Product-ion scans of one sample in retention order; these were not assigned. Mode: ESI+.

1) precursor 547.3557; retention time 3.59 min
255.150 = 414 / 256.151 = 59 / 362.224 = 34 / 422.245 = 999 / 423.248 = 306 / 424.255 = 30

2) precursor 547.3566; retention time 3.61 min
121.098 = 35 / 255.148 = 501 / 256.155 = 106 / 362.221 = 46 / 420.227 = 34 / 422.242 = 999 / 423.248 = 387

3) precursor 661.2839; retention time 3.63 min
297.111 = 36 / 341.189 = 47 / 531.222 = 32 / 559.214 = 164 / 560.219 = 98 / 561.218 = 95 / 587.219 = 80 / 588.225 = 77 / 602.025 = 53 / 618.231 = 41 / 619.145 = 33 / 619.240 = 999 / 620.244 = 474 / 621.244 = 172 / 622.242 = 42

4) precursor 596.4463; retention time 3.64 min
81.067 = 68 / 84.080 = 77 / 95.087 = 43 / 96.091 = 80 / 105.071 = 45 / 107.084 = 59 / 121.069 = 80 / 121.102 = 112 / 123.116 = 52 / 125.049 = 44 / 133.101 = 53 / 137.129 = 215 / 144.102 = 357 / 145.102 = 60 / 149.134 = 53 / 150.136 = 81 / 163.147 = 53 / 164.067 = 64 / 175.115 = 54 / 179.143 = 77 / 227.193 = 46 / 271.090 = 53 / 288.141 = 104 / 296.109 = 47 / 304.139 = 248 / 306.111 = 46 / 306.157 = 999 / 307.158 = 101 / 370.204 = 55 / 470.245 = 44 / 481.234 = 42 / 575.353 = 54 / 593.365 = 45

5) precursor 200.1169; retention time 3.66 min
91.056 = 65 / 106.066 = 128 / 107.072 = 148 / 108.045 = 198 / 109.052 = 999 / 129.062 = 47 / 167.075 = 84 / 184.072 = 61 / 185.083 = 107

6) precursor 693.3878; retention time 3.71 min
109.030 = 241 / 211.141 = 288 / 282.104 = 303 / 299.149 = 244 / 365.230 = 337 / 367.244 = 529 / 393.248 = 244 / 438.303 = 254 / 465.217 = 847 / 466.211 = 334 / 469.203 = 999 / 587.286 = 241 / 631.233 = 303 / 649.991 = 340 / 651.245 = 312 / 691.287 = 380

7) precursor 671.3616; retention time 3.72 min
84.081 = 39 / 105.069 = 41 / 121.102 = 39 / 127.047 = 45 / 146.068 = 38 / 147.028 = 38 / 203.052 = 38 / 217.081 = 42 / 253.131 = 49 / 285.097 = 37 / 327.137 = 36 / 335.166 = 47 / 344.158 = 100 / 347.094 = 99 / 365.108 = 144 / 367.109 = 39 / 379.000 = 36 / 414.339 = 40 / 421.131 = 118 / 509.273 = 999 / 510.277 = 335 / 511.277 = 82 / 602.020 = 62

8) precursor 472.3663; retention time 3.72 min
131.087 = 94 / 135.113 = 32 / 149.097 = 68 / 149.134 = 33 / 150.103 = 43 / 157.102 = 35 / 159.115 = 44 / 161.132 = 282 / 163.108 = 56 / 185.133 = 59 / 189.167 = 44 / 213.164 = 35 / 225.162 = 35 / 253.192 = 58 / 271.205 = 999 / 272.210 = 167 / 273.219 = 37 / 292.163 = 32 / 355.257 = 36 / 383.295 = 152 / 384.297 = 36 / 394.312 = 146 / 395.300 = 76 / 412.322 = 688 / 413.320 = 235 / 454.326 = 68

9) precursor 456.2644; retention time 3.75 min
85.029 = 67 / 97.093 = 81 / 109.099 = 99 / 121.066 = 81 / 121.100 = 112 / 123.080 = 77 / 124.985 = 61 / 133.099 = 100 / 138.105 = 60 / 140.119 = 62 / 147.079 = 167 / 149.098 = 373 / 157.102 = 91 / 159.078 = 190 / 159.119 = 69 / 161.095 = 215 / 165.089 = 174 / 175.115 = 79 / 183.112 = 80 / 187.113 = 486 / 188.117 = 63 / 189.133 = 89 / 203.079 = 68 / 203.107 = 59 / 205.125 = 77 / 213.153 = 79 / 257.187 = 87 / 258.191 = 58 / 267.167 = 66 / 285.184 = 130 / 286.181 = 76 / 303.195 = 999 / 304.199 = 150 / 327.149 = 78 / 351.145 = 63 / 395.016 = 63

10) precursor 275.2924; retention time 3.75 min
82.075 = 43 / 88.074 = 169 / 91.055 = 33 / 102.089 = 171 / 103.086 = 52 / 106.086 = 289 / 115.053 = 33 / 137.058 = 134 / 147.116 = 37 / 154.030 = 43 / 175.126 = 41 / 178.073 = 46 / 188.927 = 41 / 212.240 = 85 / 213.233 = 44 / 230.214 = 34 / 230.246 = 224 / 246.168 = 38 / 256.264 = 999 / 257.270 = 64 / 258.272 = 36

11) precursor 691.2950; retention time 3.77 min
184.073 = 177 / 461.106 = 233 / 471.112 = 466 / 513.180 = 254 / 514.181 = 289 / 529.159 = 212 / 529.203 = 188 / 530.167 = 262 / 530.211 = 217 / 540.005 = 215 / 551.295 = 212 / 573.225 = 318 / 575.240 = 177 / 582.020 = 270 / 599.211 = 260 / 600.230 = 295 / 601.238 = 916 / 602.017 = 900 / 602.202 = 229 / 602.247 = 241 / 616.211 = 231 / 617.229 = 326 / 619.223 = 196 / 631.235 = 223 / 632.246 = 999 / 633.253 = 735 / 634.247 = 184 / 659.243 = 320 / 660.240 = 528 / 661.218 = 371 / 662.243 = 213 / 673.254 = 213 / 674.250 = 227 / 676.236 = 989 / 677.240 = 532 / 678.236 = 223

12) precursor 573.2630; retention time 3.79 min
134.108 = 41 / 173.084 = 39 / 207.059 = 58 / 231.000 = 68 / 249.003 = 82 / 310.240 = 44 / 327.202 = 39 / 341.047 = 70 / 347.221 = 999 / 348.227 = 250 / 349.222 = 50 / 381.193 = 44 / 448.145 = 151 / 449.138 = 93

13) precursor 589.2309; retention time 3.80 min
85.032 = 99 / 98.977 = 155 / 107.086 = 120 / 123.977 = 101 / 131.980 = 117 / 144.097 = 105 / 144.979 = 142 / 182.994 = 167 / 199.111 = 104 / 201.015 = 107 / 204.116 = 124 / 215.158 = 104 / 219.016 = 255 / 264.970 = 254 / 271.036 = 114 / 282.979 = 510 / 289.150 = 381 / 290.131 = 124 / 290.155 = 140 / 300.992 = 999 / 301.996 = 140 / 307.161 = 529 / 308.173 = 116 / 309.241 = 104 / 327.167 = 122 / 357.013 = 207 / 363.183 = 271 / 367.248 = 144 / 375.019 = 120 / 375.043 = 169 / 376.039 = 110 / 464.134 = 358 / 465.147 = 105 / 529.177 = 296 / 531.183 = 102 / 587.418 = 170

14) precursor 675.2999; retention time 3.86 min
169.065 = 33 / 192.108 = 32 / 214.174 = 57 / 223.099 = 33 / 235.153 = 37 / 356.226 = 37 / 409.163 = 179 / 501.207 = 36 / 557.184 = 31 / 573.185 = 52 / 573.234 = 191 / 574.238 = 80 / 575.234 = 52 / 601.236 = 76 / 602.236 = 39 / 632.237 = 50 / 633.256 = 999 / 634.253 = 450 / 635.256 = 261 / 636.263 = 53 / 637.259 = 35 / 644.263 = 33 / 672.325 = 68 / 673.313 = 35

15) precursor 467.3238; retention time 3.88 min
91.049 = 236 / 107.087 = 384 / 159.120 = 319 / 161.135 = 236 / 201.163 = 293 / 203.107 = 265 / 209.058 = 242 / 228.125 = 242 / 245.084 = 347 / 256.121 = 231 / 257.192 = 270 / 273.211 = 253 / 300.155 = 265 / 317.263 = 259 / 328.042 = 248 / 351.221 = 282 / 365.269 = 999 / 389.263 = 911 / 407.286 = 581

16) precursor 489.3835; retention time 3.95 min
107.085 = 133 / 109.100 = 123 / 119.086 = 119 / 121.102 = 104 / 135.121 = 98 / 145.098 = 178 / 147.119 = 154 / 149.134 = 130 / 159.120 = 110 / 160.123 = 70 / 161.132 = 84 / 163.110 = 124 / 175.148 = 121 / 177.127 = 87 / 177.164 = 326 / 179.147 = 80 / 185.132 = 77 / 187.148 = 215 / 188.150 = 76 / 189.164 = 636 / 191.139 = 83 / 191.181 = 141 / 199.150 = 85 / 201.164 = 604 / 202.162 = 115 / 203.179 = 140 / 205.159 = 999 / 206.163 = 81 / 207.174 = 231 / 215.175 = 97 / 219.176 = 299 / 395.331 = 88 / 407.330 = 485 / 408.343 = 155 / 425.341 = 119 / 453.334 = 105

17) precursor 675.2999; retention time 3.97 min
445.181 = 36 / 495.163 = 39 / 497.187 = 76 / 498.191 = 46 / 513.185 = 54 / 515.182 = 34 / 530.222 = 40 / 531.192 = 50 / 555.192 = 209 / 556.197 = 82 / 557.194 = 92 / 558.207 = 33 / 573.211 = 144 / 574.194 = 43 / 574.233 = 36 / 575.190 = 38 / 585.237 = 39 / 586.246 = 37 / 587.238 = 34 / 601.239 = 38 / 617.227 = 140 / 618.232 = 72 / 619.224 = 34 / 643.242 = 169 / 644.247 = 273 / 645.243 = 217 / 646.247 = 102 / 647.259 = 37 / 657.253 = 82 / 658.261 = 55 / 660.243 = 999 / 661.243 = 550 / 662.241 = 274 / 663.246 = 59

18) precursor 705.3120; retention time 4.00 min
85.027 = 432 / 139.074 = 367 / 179.107 = 502 / 237.163 = 349 / 273.109 = 436 / 283.171 = 358 / 297.073 = 353 / 358.228 = 349 / 400.138 = 607 / 459.278 = 388 / 486.192 = 367 / 507.717 = 362 / 587.252 = 449 / 614.237 = 445 / 615.236 = 724 / 618.262 = 393 / 631.241 = 340 / 633.239 = 563 / 644.020 = 777 / 645.217 = 414 / 646.257 = 981 / 647.235 = 567 / 675.258 = 528 / 690.261 = 999 / 691.242 = 388

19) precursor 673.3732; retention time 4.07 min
81.069 = 200 / 109.102 = 166 / 172.086 = 183 / 203.178 = 257 / 309.122 = 240 / 322.173 = 181 / 349.167 = 200 / 365.111 = 168 / 379.229 = 206 / 472.339 = 164 / 497.181 = 448 / 511.288 = 999 / 512.285 = 208 / 555.183 = 162 / 556.194 = 362 / 557.209 = 212 / 573.208 = 200 / 575.208 = 168 / 593.206 = 183 / 616.219 = 168 / 643.249 = 745 / 644.250 = 564 / 645.255 = 663 / 646.248 = 185 / 657.198 = 242 / 657.254 = 646 / 658.264 = 341

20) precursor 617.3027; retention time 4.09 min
121.099 = 34 / 203.053 = 54 / 265.009 = 43 / 283.018 = 999 / 284.023 = 74 / 335.258 = 325 / 336.259 = 100 / 477.990 = 47 / 540.008 = 86 / 558.015 = 46

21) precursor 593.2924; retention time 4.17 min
95.088 = 51 / 147.119 = 60 / 209.119 = 69 / 238.171 = 46 / 240.980 = 58 / 242.045 = 49 / 243.227 = 48 / 282.985 = 58 / 300.984 = 67 / 301.133 = 51 / 303.108 = 52 / 306.212 = 56 / 308.129 = 999 / 309.128 = 119 / 309.175 = 95 / 326.135 = 50 / 335.253 = 411 / 351.185 = 57 / 591.214 = 96

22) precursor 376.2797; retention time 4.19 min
125.072 = 77 / 126.057 = 77 / 191.118 = 44 / 208.146 = 201 / 209.129 = 800 / 210.116 = 99 / 210.133 = 117 / 218.129 = 330 / 219.116 = 144 / 274.195 = 45 / 275.176 = 458 / 276.180 = 72 / 292.203 = 999 / 293.187 = 654 / 294.191 = 95 / 302.187 = 959 / 303.189 = 168 / 343.225 = 35 / 358.251 = 53

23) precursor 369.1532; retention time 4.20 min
117.034 = 129 / 136.051 = 59 / 137.060 = 58 / 145.029 = 604 / 146.033 = 86 / 149.059 = 116 / 151.075 = 85 / 161.061 = 198 / 177.055 = 999 / 178.059 = 61 / 219.065 = 46 / 221.057 = 54 / 225.090 = 80 / 253.086 = 207 / 285.111 = 115

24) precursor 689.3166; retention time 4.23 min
407.230 = 59 / 425.089 = 73 / 445.188 = 90 / 457.196 = 67 / 497.173 = 81 / 555.190 = 256 / 556.197 = 210 / 557.190 = 120 / 558.196 = 62 / 559.191 = 91 / 573.197 = 151 / 574.206 = 83 / 588.253 = 88 / 599.238 = 65 / 601.272 = 52 / 602.018 = 77 / 616.261 = 53 / 619.229 = 55 / 629.223 = 142 / 630.228 = 106 / 631.233 = 157 / 632.226 = 74 / 646.235 = 69 / 657.255 = 178 / 658.259 = 283 / 659.261 = 188 / 660.205 = 52 / 660.265 = 108 / 661.242 = 76 / 661.278 = 58 / 671.271 = 52 / 674.258 = 999 / 675.261 = 643 / 676.262 = 231 / 677.246 = 65 / 687.417 = 55

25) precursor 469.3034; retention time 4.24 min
91.052 = 102 / 93.070 = 199 / 95.084 = 147 / 97.028 = 238 / 101.023 = 65 / 105.070 = 176 / 107.085 = 146 / 109.063 = 79 / 109.101 = 180 / 117.069 = 71 / 119.087 = 127 / 121.101 = 237 / 123.116 = 70 / 125.098 = 93 / 127.037 = 139 / 131.085 = 121 / 133.101 = 176 / 135.116 = 182 / 145.049 = 57 / 145.102 = 273 / 147.117 = 178 / 148.120 = 66 / 149.132 = 100 / 151.114 = 85 / 159.119 = 229 / 171.117 = 190 / 173.129 = 108 / 185.131 = 66 / 187.150 = 62 / 201.074 = 65 / 215.179 = 291 / 216.182 = 60 / 233.191 = 173 / 307.227 = 999 / 308.229 = 181 / 335.233 = 62

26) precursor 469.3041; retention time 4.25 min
85.027 = 153 / 91.054 = 133 / 93.069 = 307 / 95.085 = 227 / 97.028 = 380 / 99.043 = 68 / 101.022 = 157 / 105.069 = 182 / 107.085 = 143 / 109.027 = 144 / 109.102 = 181 / 115.039 = 80 / 117.068 = 73 / 119.085 = 172 / 121.100 = 406 / 123.117 = 70 / 127.038 = 227 / 131.085 = 282 / 133.101 = 295 / 135.084 = 54 / 135.117 = 255 / 145.051 = 68 / 145.100 = 259 / 146.107 = 62 / 147.116 = 143 / 149.096 = 76 / 149.133 = 162 / 159.117 = 190 / 161.134 = 73 / 171.118 = 71 / 173.134 = 161 / 215.181 = 339 / 233.189 = 128 / 307.228 = 999 / 308.230 = 155 / 335.222 = 83

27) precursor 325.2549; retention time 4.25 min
79.055 = 151 / 81.070 = 187 / 91.054 = 361 / 93.070 = 694 / 94.074 = 105 / 95.086 = 511 / 105.069 = 579 / 107.085 = 769 / 108.090 = 106 / 109.101 = 399 / 117.070 = 288 / 119.084 = 422 / 121.100 = 674 / 123.117 = 321 / 131.085 = 691 / 132.089 = 133 / 133.102 = 613 / 135.116 = 999 / 136.119 = 161 / 145.102 = 676 / 147.117 = 473 / 149.097 = 150 / 149.132 = 610 / 151.116 = 109 / 159.117 = 683 / 160.122 = 115 / 161.133 = 126 / 173.133 = 398 / 174.135 = 126 / 187.147 = 246 / 189.166 = 182 / 205.161 = 141 / 205.195 = 157 / 215.179 = 881 / 233.191 = 482 / 251.204 = 111

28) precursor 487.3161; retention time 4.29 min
93.070 = 159 / 95.085 = 124 / 97.102 = 95 / 105.067 = 156 / 107.084 = 129 / 109.100 = 195 / 117.069 = 127 / 119.084 = 59 / 121.101 = 331 / 123.118 = 65 / 131.085 = 209 / 133.101 = 243 / 135.117 = 301 / 136.121 = 63 / 137.097 = 100 / 145.101 = 289 / 147.119 = 145 / 149.097 = 71 / 149.132 = 349 / 151.114 = 74 / 159.117 = 288 / 161.132 = 75 / 173.133 = 297 / 175.111 = 62 / 187.145 = 116 / 205.158 = 78 / 213.164 = 60 / 215.180 = 999 / 216.184 = 220 / 233.192 = 619 / 234.190 = 145 / 251.207 = 62 / 307.225 = 218 / 325.241 = 80 / 326.239 = 87 / 463.213 = 58

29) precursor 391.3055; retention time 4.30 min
95.085 = 65 / 105.068 = 85 / 107.085 = 117 / 109.100 = 96 / 119.084 = 102 / 131.086 = 62 / 133.101 = 148 / 135.117 = 76 / 145.101 = 666 / 147.116 = 187 / 149.133 = 161 / 157.101 = 80 / 159.117 = 150 / 161.133 = 129 / 171.117 = 82 / 173.131 = 99 / 185.133 = 107 / 187.148 = 135 / 199.148 = 293 / 201.165 = 235 / 209.131 = 59 / 211.147 = 60 / 213.164 = 296 / 215.179 = 308 / 227.145 = 92 / 227.180 = 148 / 241.195 = 84 / 245.154 = 78 / 255.179 = 55 / 259.168 = 76 / 309.258 = 999 / 310.261 = 172 / 319.245 = 98 / 337.252 = 186 / 355.264 = 404 / 356.262 = 79

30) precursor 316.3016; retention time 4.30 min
91.054 = 145 / 93.068 = 140 / 94.065 = 94 / 95.087 = 408 / 97.067 = 80 / 103.057 = 57 / 105.071 = 268 / 107.085 = 143 / 109.098 = 109 / 110.093 = 88 / 111.076 = 79 / 116.072 = 102 / 119.087 = 107 / 121.103 = 88 / 122.088 = 75 / 122.109 = 61 / 133.100 = 86 / 134.099 = 92 / 135.117 = 82 / 136.111 = 66 / 154.127 = 63 / 197.216 = 66 / 198.224 = 60 / 202.109 = 85 / 208.202 = 112 / 250.254 = 320 / 251.113 = 59 / 251.257 = 60 / 252.265 = 134 / 262.255 = 405 / 263.241 = 82 / 268.261 = 73 / 280.266 = 999 / 281.269 = 177 / 298.275 = 633 / 299.281 = 159

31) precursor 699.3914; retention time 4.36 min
156.037 = 72 / 228.058 = 45 / 237.063 = 58 / 277.140 = 215 / 321.054 = 47 / 347.099 = 64 / 358.165 = 638 / 358.669 = 253 / 359.172 = 147 / 365.105 = 117 / 421.133 = 88 / 537.304 = 999 / 538.306 = 225 / 539.310 = 65 / 696.349 = 60

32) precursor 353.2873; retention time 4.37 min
77.038 = 80 / 81.074 = 100 / 93.070 = 430 / 95.086 = 482 / 105.070 = 232 / 106.074 = 81 / 107.085 = 480 / 109.101 = 482 / 117.070 = 135 / 119.084 = 242 / 121.100 = 434 / 123.117 = 191 / 131.086 = 301 / 133.100 = 228 / 134.106 = 73 / 135.082 = 72 / 135.117 = 532 / 137.128 = 77 / 145.101 = 415 / 146.105 = 70 / 147.117 = 191 / 148.115 = 73 / 149.132 = 396 / 159.118 = 239 / 161.133 = 305 / 163.147 = 268 / 173.132 = 363 / 187.147 = 140 / 201.161 = 93 / 205.162 = 75 / 219.171 = 102 / 233.223 = 86 / 243.213 = 342 / 244.215 = 119 / 261.220 = 999 / 262.225 = 201

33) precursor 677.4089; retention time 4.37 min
95.085 = 59 / 107.085 = 50 / 109.101 = 69 / 119.085 = 31 / 121.101 = 82 / 123.116 = 57 / 131.086 = 38 / 133.101 = 46 / 135.116 = 119 / 137.132 = 35 / 145.049 = 30 / 145.101 = 50 / 147.117 = 51 / 149.133 = 123 / 159.117 = 71 / 161.133 = 64 / 163.061 = 40 / 163.148 = 76 / 173.133 = 110 / 175.149 = 31 / 177.164 = 45 / 187.149 = 67 / 201.165 = 31 / 233.227 = 40 / 243.211 = 235 / 244.215 = 44 / 261.222 = 999 / 262.226 = 178 / 279.232 = 61 / 335.260 = 240 / 336.264 = 46 / 353.270 = 183 / 354.272 = 37

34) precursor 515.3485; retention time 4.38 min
81.071 = 38 / 91.054 = 54 / 93.069 = 69 / 95.085 = 197 / 105.069 = 75 / 107.086 = 208 / 109.101 = 184 / 117.070 = 58 / 119.086 = 96 / 121.100 = 214 / 123.117 = 112 / 131.085 = 141 / 133.101 = 91 / 135.116 = 270 / 137.132 = 48 / 145.102 = 133 / 147.115 = 102 / 149.132 = 259 / 159.118 = 151 / 161.132 = 111 / 163.149 = 157 / 173.133 = 159 / 175.148 = 50 / 177.162 = 56 / 187.148 = 146 / 191.143 = 42 / 201.164 = 61 / 233.231 = 67 / 243.212 = 271 / 244.215 = 47 / 261.223 = 999 / 262.225 = 207 / 279.231 = 90 / 335.261 = 277 / 336.262 = 52 / 353.272 = 90

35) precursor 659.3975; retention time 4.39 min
81.071 = 39 / 85.029 = 51 / 91.038 = 85 / 93.068 = 42 / 95.085 = 45 / 97.029 = 186 / 101.024 = 38 / 107.085 = 56 / 109.026 = 41 / 109.101 = 70 / 115.040 = 54 / 119.084 = 51 / 121.101 = 69 / 127.040 = 183 / 131.087 = 61 / 133.101 = 60 / 135.115 = 119 / 145.050 = 169 / 147.118 = 58 / 149.132 = 90 / 159.064 = 43 / 159.118 = 54 / 161.133 = 78 / 173.132 = 61 / 183.068 = 113 / 187.148 = 68 / 201.076 = 58 / 201.164 = 40 / 243.210 = 60 / 259.205 = 58 / 261.223 = 348 / 262.225 = 68 / 335.258 = 999 / 336.262 = 262 / 363.253 = 58 / 479.298 = 51

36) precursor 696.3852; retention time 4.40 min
135.117 = 41 / 156.037 = 97 / 163.146 = 35 / 173.132 = 35 / 177.007 = 45 / 187.145 = 30 / 228.060 = 77 / 243.211 = 45 / 261.222 = 202 / 262.225 = 56 / 277.140 = 244 / 278.147 = 36 / 279.044 = 31 / 279.237 = 32 / 293.057 = 42 / 311.064 = 43 / 317.178 = 42 / 321.052 = 59 / 335.260 = 114 / 347.094 = 38 / 353.268 = 75 / 358.167 = 999 / 358.669 = 296 / 359.168 = 103 / 365.111 = 72 / 421.131 = 45 / 537.305 = 621 / 538.308 = 71 / 615.317 = 36

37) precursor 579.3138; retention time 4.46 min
95.085 = 45 / 109.101 = 56 / 121.101 = 50 / 123.116 = 42 / 131.085 = 43 / 133.101 = 53 / 135.116 = 90 / 145.101 = 59 / 147.117 = 59 / 149.133 = 108 / 159.117 = 88 / 161.132 = 55 / 163.148 = 99 / 173.132 = 90 / 177.165 = 44 / 187.149 = 88 / 191.001 = 34 / 233.226 = 36 / 243.211 = 287 / 244.215 = 56 / 261.222 = 999 / 262.226 = 210 / 279.231 = 32 / 335.258 = 115 / 353.269 = 213 / 354.272 = 65

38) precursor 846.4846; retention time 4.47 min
107.087 = 76 / 119.085 = 999 / 120.087 = 109 / 129.053 = 109 / 133.060 = 34 / 135.081 = 608 / 136.082 = 68 / 147.065 = 121 / 263.130 = 47 / 281.140 = 296 / 282.141 = 69 / 295.120 = 30 / 331.224 = 35 / 397.206 = 34 / 415.213 = 829 / 416.214 = 330 / 433.256 = 685 / 434.263 = 205 / 435.267 = 82 / 437.194 = 411 / 438.198 = 51 / 617.233 = 56

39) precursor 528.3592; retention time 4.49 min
107.087 = 159 / 121.100 = 187 / 133.101 = 317 / 135.116 = 298 / 145.101 = 170 / 147.118 = 410 / 149.133 = 310 / 154.049 = 171 / 161.135 = 232 / 173.137 = 171 / 175.150 = 246 / 187.150 = 383 / 189.165 = 228 / 199.145 = 164 / 201.163 = 316 / 203.145 = 185 / 211.150 = 311 / 212.152 = 140 / 215.180 = 505 / 218.081 = 431 / 225.167 = 198 / 229.164 = 308 / 229.200 = 160 / 231.177 = 276 / 236.092 = 999 / 237.100 = 138 / 243.176 = 156 / 262.108 = 171 / 297.254 = 263 / 321.258 = 499 / 330.171 = 138 / 339.268 = 868 / 340.277 = 165 / 344.188 = 152 / 492.315 = 808 / 493.314 = 202

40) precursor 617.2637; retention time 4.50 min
81.067 = 54 / 182.995 = 75 / 201.009 = 123 / 203.021 = 91 / 219.019 = 169 / 240.971 = 83 / 242.986 = 138 / 246.966 = 59 / 264.971 = 263 / 282.981 = 898 / 283.979 = 69 / 284.982 = 102 / 300.990 = 999 / 301.993 = 120 / 302.986 = 79 / 317.180 = 709 / 318.182 = 65 / 319.009 = 56 / 324.005 = 68 / 333.949 = 55 / 335.190 = 574 / 336.193 = 59 / 351.966 = 71 / 357.012 = 64 / 375.027 = 145 / 391.214 = 224 / 455.989 = 82 / 476.004 = 79 / 477.987 = 163 / 489.174 = 99 / 540.009 = 210 / 557.208 = 167 / 558.019 = 95 / 591.322 = 55 / 599.217 = 168 / 600.232 = 80

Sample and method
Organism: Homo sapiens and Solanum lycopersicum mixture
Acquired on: maXis
Extract: 70/30 methanol/water, SPE Oasis HLB
Serum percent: 0
Material: mixture of human serum (NIST SRM 1950), human fecal extracts and tomato seedling extract
Project: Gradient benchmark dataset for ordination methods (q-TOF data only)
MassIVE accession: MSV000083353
